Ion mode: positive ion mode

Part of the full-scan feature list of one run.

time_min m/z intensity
8.02 521.117 2.1e2
8.19 477.227 2.0e3
8.33 234.098 1.7e2
8.57 220.169 2.0e2
9.03 288.288 1.5e2
9.91 209.189 2.2e2
10.01 191.179 1.7e2
10.05 337.233 2.9e2
10.13 253.214 2.6e2
10.13 381.259 1.4e2
10.96 456.674 2.1e2
11.04 138.980 1.6e2
11.23 184.985 1.6e2
11.59 100.507 5.1e2
11.64 112.016 2.3e2
12.05 100.012 1.4e2
12.16 675.229 1.4e2
12.17 673.218 1.6e2
12.18 673.230 1.5e2
12.19 657.223 2.7e2
12.30 184.985 1.5e2
12.31 111.017 5.0e2
12.41 673.241 1.6e2
12.50 673.234 1.6e2
12.68 529.353 2.2e2
12.69 149.023 2.3e2
12.74 409.272 1.4e2
13.19 353.267 3.4e2
13.24 656.284 2.2e2
13.25 655.279 3.2e2
13.40 657.292 3.2e2
13.50 470.208 1.8e2
13.50 541.390 1.6e2
13.50 638.274 1.4e2
13.50 673.287 1.4e2
13.50 689.286 1.4e2
13.51 639.282 5.6e2
13.57 513.357 5.6e2
13.58 469.279 2.3e2
13.59 375.167 1.8e2
13.60 531.369 2.7e2
13.61 470.210 1.5e2
13.62 607.257 2.5e2
13.77 715.407 2.6e2
13.91 557.387 1.3e2
13.97 671.295 1.6e2
14.03 279.231 3.2e2
14.07 279.232 2.8e2
14.08 812.520 1.9e2
14.11 817.472 2.7e2
14.16 582.412 1.6e2
14.17 672.429 1.4e2
14.18 600.417 2.6e3
14.18 617.421 7.1e2
14.18 583.418 3.1e2
14.18 779.546 3.1e2
14.18 317.210 1.6e2
14.19 599.414 1.2e3
14.19 581.406 3.3e2
14.20 615.409 5.4e2
14.21 501.358 1.9e2
14.21 573.397 1.7e2
14.22 633.417 6.5e2
14.22 616.414 6.4e2
14.22 796.521 1.9e2
14.22 598.404 1.3e2
14.22 778.542 6.2e2
14.23 801.481 3.2e2
14.24 383.257 2.2e2
14.31 597.413 1.8e2
14.32 597.401 1.7e2
14.36 655.279 7.1e2
14.38 653.265 3.7e2
14.41 656.281 3.2e2
14.52 801.480 2.6e2
14.54 799.466 5.1e2
14.54 794.509 2.0e2
14.55 597.418 3.9e2
14.56 784.486 1.4e2
14.58 601.426 1.4e2
14.59 784.477 1.3e2
14.62 599.420 3.6e2
14.63 617.423 3.0e2
14.64 616.416 2.9e2
14.64 600.422 2.3e2
14.68 262.951 7.5e2
14.68 744.447 2.3e2
14.68 264.197 1.9e2
14.69 263.251 2.1e3
14.69 262.638 7.8e2
14.69 263.082 6.6e2
14.69 264.263 4.9e2
14.69 222.184 2.2e2
14.70 262.726 1.2e3
14.70 310.240 1.6e2
14.70 278.251 1.5e2
14.71 264.079 5.6e2
14.71 743.441 4.8e2
14.71 541.390 3.7e2
14.71 277.243 3.5e2
14.71 264.739 2.3e2
14.71 759.435 1.5e2
14.71 264.541 1.5e2
14.71 221.174 4.9e2
14.71 263.629 4.5e2
14.71 292.231 2.5e2
14.71 559.400 2.2e2
14.71 262.845 2.0e2
14.71 263.188 1.5e2
14.72 263.739 7.4e2
14.73 261.244 4.7e2
14.74 220.166 1.0e3
14.75 794.509 2.1e2
14.76 262.227 2.4e3
14.76 799.464 5.3e2
14.76 759.445 1.4e2
14.83 283.283 4.1e2
14.84 282.275 1.4e3
14.87 581.423 2.0e2
14.87 600.426 1.5e2
14.89 783.472 3.5e2
14.92 609.274 1.6e2
14.93 748.482 1.8e2
14.97 677.203 2.5e2
14.98 1240.536 3.2e2
14.99 686.262 1.7e2
15.00 620.263 3.1e3
15.00 637.272 1.1e3
15.00 655.282 6.8e2
15.00 1263.528 4.7e2
15.00 636.265 4.2e2
15.00 659.239 2.3e2
15.00 651.255 1.9e2
15.00 708.271 1.7e2
15.00 699.272 1.6e2
15.01 623.282 6.7e3
15.01 621.995 6.4e3
15.01 621.862 5.9e3
15.01 622.863 5.4e3
15.01 623.048 2.2e3
15.01 623.564 1.7e3
15.01 653.266 1.5e3
15.01 669.262 1.2e3
15.01 687.273 8.4e2
15.01 1257.538 4.6e2
15.01 703.268 4.3e2
15.01 689.285 3.2e2
15.01 652.260 2.2e2
15.01 619.261 2.1e2
15.01 625.779 2.1e2
15.01 719.264 2.0e2
15.01 1279.503 1.5e2
15.01 1861.815 1.4e2
15.02 1241.539 9.5e3
15.02 671.276 9.1e2
15.02 694.294 2.2e2
15.02 622.546 1.5e2
15.02 620.642 1.5e2
15.02 721.278 1.5e2
15.03 624.276 1.7e3
15.03 726.280 1.5e2
15.04 622.258 1.3e4
15.04 802.480 3.8e2
15.04 624.781 3.8e2
15.04 1258.543 3.5e2
15.04 817.457 2.2e2
15.04 501.361 1.8e2
15.04 986.610 1.4e2
15.04 112.017 1.3e2
15.04 796.526 4.6e2
15.04 656.287 2.7e2
15.05 991.564 2.7e2
15.05 701.268 1.7e2
15.06 685.259 3.2e2
15.07 635.258 3.6e2
15.08 597.424 1.8e2
15.09 801.475 8.1e2
15.11 643.261 7.8e2
15.11 611.470 4.3e2
15.12 799.467 7.7e2
15.12 794.516 4.7e2
15.12 975.573 3.2e2
15.12 780.537 3.0e2
15.13 583.437 1.5e3
15.13 745.494 6.3e2
15.13 976.574 2.0e2
15.13 727.480 1.9e2
15.13 781.529 1.7e2
15.14 785.486 1.6e3
15.14 313.273 3.0e2
15.14 727.487 1.9e2
15.14 803.470 1.7e2
15.14 401.202 1.4e2
15.15 759.440 1.8e2
15.15 636.428 1.4e2
15.16 769.556 1.6e2
15.17 845.496 2.2e2
15.18 624.291 2.9e2
15.18 824.558 2.6e2
15.19 829.514 6.0e2
15.20 668.288 2.9e2
15.20 571.471 1.7e2
15.21 669.294 1.5e3
15.21 974.562 3.5e2
15.23 589.247 6.0e2
15.23 989.543 1.5e2
15.24 627.466 2.0e2
15.24 752.467 1.7e2
15.25 778.525 8.8e2
15.25 599.432 6.6e2
15.25 761.488 5.2e2
15.25 968.603 1.9e2
15.25 861.550 1.8e2
15.25 717.401 1.8e2
15.25 590.488 1.4e2
15.25 791.427 1.4e2
15.26 783.470 2.9e3
15.26 581.421 1.8e3
15.26 799.448 6.4e2
15.26 973.558 6.0e2
15.26 609.455 4.6e2
15.26 757.420 2.8e2
15.26 806.547 2.5e2
15.26 625.272 2.2e2
15.26 792.520 2.2e2
15.26 817.449 1.9e2
15.26 796.530 3.5e2
15.26 657.268 2.3e2
15.26 591.260 1.6e2
15.27 659.277 1.6e2
15.28 593.271 7.5e3
15.29 592.270 1.3e3
15.29 797.530 1.8e2
15.29 828.533 1.7e2
15.29 276.269 1.5e2
15.34 786.493 5.1e2
15.36 584.442 2.8e2
15.37 789.463 3.9e2
15.37 824.549 2.4e2
15.37 838.574 2.3e2
15.37 794.515 1.9e2
15.37 749.417 1.7e2
15.37 783.582 1.4e2
15.38 815.496 3.2e3
15.38 810.542 1.6e3
15.38 831.474 5.7e2
15.38 613.457 2.1e2
15.38 829.513 1.5e2
15.38 709.383 1.4e2
15.38 743.396 1.4e2
15.38 744.449 1.4e2
15.39 822.542 1.9e2
15.40 800.483 2.2e2
15.40 790.470 2.0e2
15.40 823.531 1.4e2
15.42 625.450 1.3e2
15.42 799.469 3.8e2
15.43 827.500 3.3e2
15.45 782.574 4.4e2
15.45 271.273 3.1e2
15.46 783.475 1.3e3
15.46 757.424 1.7e2
15.48 761.483 1.7e2
15.51 571.476 2.0e2
15.52 768.566 5.5e2
15.53 773.521 1.0e3
15.54 589.485 4.8e2
15.54 779.541 1.4e2
15.55 571.470 2.1e2
15.56 789.493 3.1e2
15.56 633.419 2.3e2
15.56 383.259 2.0e2
15.56 181.122 1.9e2
15.56 653.267 1.5e2
15.57 617.426 5.6e2
15.57 600.422 3.5e2
15.57 599.418 3.0e2
15.57 783.572 2.2e2
15.57 317.211 2.0e2
15.57 649.413 1.4e2
15.58 811.544 1.7e2
15.58 616.410 1.5e2
15.58 831.479 1.4e2
15.59 815.504 7.6e2
15.60 810.543 2.8e2
15.61 827.500 3.4e2
15.61 822.556 1.8e2
15.63 615.499 6.4e2
15.63 794.583 5.4e2
15.64 799.539 8.5e2
15.67 668.288 5.6e2
15.68 669.295 2.2e3
15.73 637.269 1.6e3
15.74 659.252 1.4e2
15.76 293.247 3.1e2
15.77 811.505 1.8e2
15.81 756.559 5.6e2
15.82 829.513 6.3e2
15.82 845.488 2.0e2
15.83 824.557 4.6e2
15.86 716.567 2.1e2
15.87 827.501 3.7e2
15.89 785.487 2.0e2
15.89 822.544 1.6e2
15.91 782.558 2.0e2
15.92 814.519 2.8e2
15.92 669.263 2.1e2
15.92 829.497 1.9e2
15.92 774.530 1.6e2
15.94 611.471 6.9e2
15.94 813.519 6.3e2
15.94 637.271 4.5e2
15.94 284.294 2.8e2
15.95 592.506 2.4e2
15.95 953.569 2.2e2
15.95 573.488 1.4e2
15.96 938.599 4.9e2
15.96 933.642 3.4e2
15.96 600.419 2.0e2
15.96 633.420 1.6e2
15.96 383.256 1.4e2
15.97 617.424 2.9e2
15.97 599.413 1.8e2
15.97 317.211 1.5e2
15.97 623.288 1.6e3
15.98 937.593 8.9e2
15.98 932.639 6.3e2
15.98 591.501 5.7e2
15.98 181.122 2.1e2
15.99 622.282 4.0e2
15.99 817.512 1.6e2
16.00 310.309 6.5e2
16.00 939.602 1.8e2
16.03 827.479 2.0e2
16.03 789.526 1.3e2
16.04 811.502 7.8e2
16.04 609.454 5.5e2
16.04 806.548 1.9e2
16.04 627.466 1.6e2
16.04 785.458 1.3e2
16.13 843.529 3.8e2
16.13 780.559 3.5e2
16.13 838.569 2.1e2
16.14 336.325 1.5e2
16.15 147.932 3.2e2
16.16 149.932 3.3e2
16.23 101.070 5.1e2
16.24 716.572 2.3e2
16.25 629.282 4.2e2
16.26 645.256 2.2e2
16.28 1235.576 2.2e2
16.28 610.888 1.5e2
16.29 1235.562 2.0e2
16.30 609.870 4.5e3
16.30 610.265 3.7e3
16.30 612.266 2.0e3
16.30 673.292 9.1e2
16.30 612.057 6.6e2
16.30 1257.575 2.8e2
16.30 701.288 2.7e2
16.30 1212.573 1.9e2
16.30 1213.583 7.1e3
16.30 606.282 5.7e3
16.30 608.187 3.1e3
16.30 606.843 8.2e2
16.30 612.756 4.0e2
16.30 694.295 3.0e2
16.30 712.302 2.2e2
16.30 683.284 2.2e2
16.30 690.291 2.1e2
16.30 664.318 1.9e2
16.30 687.279 1.8e2
16.30 612.556 1.7e2
16.31 607.863 1.1e4
16.31 608.849 1.0e4
16.31 609.556 7.8e3
16.31 610.351 1.5e3
16.31 605.280 5.8e2
16.31 667.287 3.8e2
16.31 646.299 3.1e2
16.31 665.317 2.1e2
16.31 680.311 1.8e2
16.31 713.288 1.6e2
16.32 609.288 1.1e4
16.32 639.285 3.4e3
16.32 651.285 3.1e3
16.32 655.281 2.1e3
16.32 623.292 1.4e3
16.32 638.283 5.9e2
16.32 648.325 2.4e2
16.32 1258.578 2.2e2
16.32 696.302 2.1e2
16.32 705.283 2.0e2
16.32 1229.575 1.9e2
16.32 666.324 1.6e2
16.32 1245.572 1.4e2
16.32 698.326 1.4e2
16.33 622.286 8.5e2
16.33 689.288 4.9e2
16.33 695.289 2.2e2
